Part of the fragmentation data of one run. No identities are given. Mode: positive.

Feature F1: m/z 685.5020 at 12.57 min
90.9782:5 301.2102:3 617.5104:100 618.5179:38 619.5148:10 683.4379:3 683.5180:8

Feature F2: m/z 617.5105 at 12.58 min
413.9758:5 475.9865:5 477.9911:8 540.0082:12 558.0157:7 615.5797:5 617.5138:100

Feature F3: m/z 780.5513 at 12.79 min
146.9813:100 184.0735:94 575.4992:33 576.5004:14 597.4875:58 598.4888:33 643.5235:17 721.4794:65 722.4827:26 780.5565:87

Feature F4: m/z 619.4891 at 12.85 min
331.9516:10 393.9689:10 475.9958:14 477.9828:16 510.4659:14 531.4423:10 540.0052:48 558.0145:20 617.5212:11 619.4943:100

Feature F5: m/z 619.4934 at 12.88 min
331.9547:20 355.2850:25 455.9916:27 475.9990:25 477.9894:24 540.0107:100 558.0170:30 617.4750:21 619.4949:100

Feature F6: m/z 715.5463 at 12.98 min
437.2052:8 461.2081:13 577.5179:22 578.5179:5 599.5049:5 619.4805:5 647.5598:100 648.5651:39 649.5613:10 712.4976:6

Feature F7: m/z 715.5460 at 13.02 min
90.9751:8 461.2043:8 577.5205:20 578.5269:4 597.4846:7 601.5233:4 619.4775:4 647.5598:100 648.5604:50 649.5711:12

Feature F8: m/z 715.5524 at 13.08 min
95.0854:8 142.9465:7 437.2011:8 461.2062:14 577.5206:100 578.5217:28 619.4651:6 647.5614:60 648.5614:26 649.5666:7

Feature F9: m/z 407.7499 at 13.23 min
86.0953:30 124.9986:61 163.0141:73 181.0247:27 184.0732:88 189.0059:47 333.1513:35 334.1675:29 335.1677:100 336.1698:27

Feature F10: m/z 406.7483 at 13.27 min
86.0969:17 124.9992:34 163.0149:58 184.0726:30 333.1507:50 334.1627:13 335.1676:100 336.1687:20 351.1620:30 353.1763:25

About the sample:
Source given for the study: food metagenome
MS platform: maXis
Extract: ethanol-water (19:1)
Method: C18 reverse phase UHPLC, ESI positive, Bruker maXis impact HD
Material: Chocolate_sweet_or_dark
Food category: food_source_complex
Setting: solid material, frozen
Data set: GFOP - Food - Beverage - Data set 1
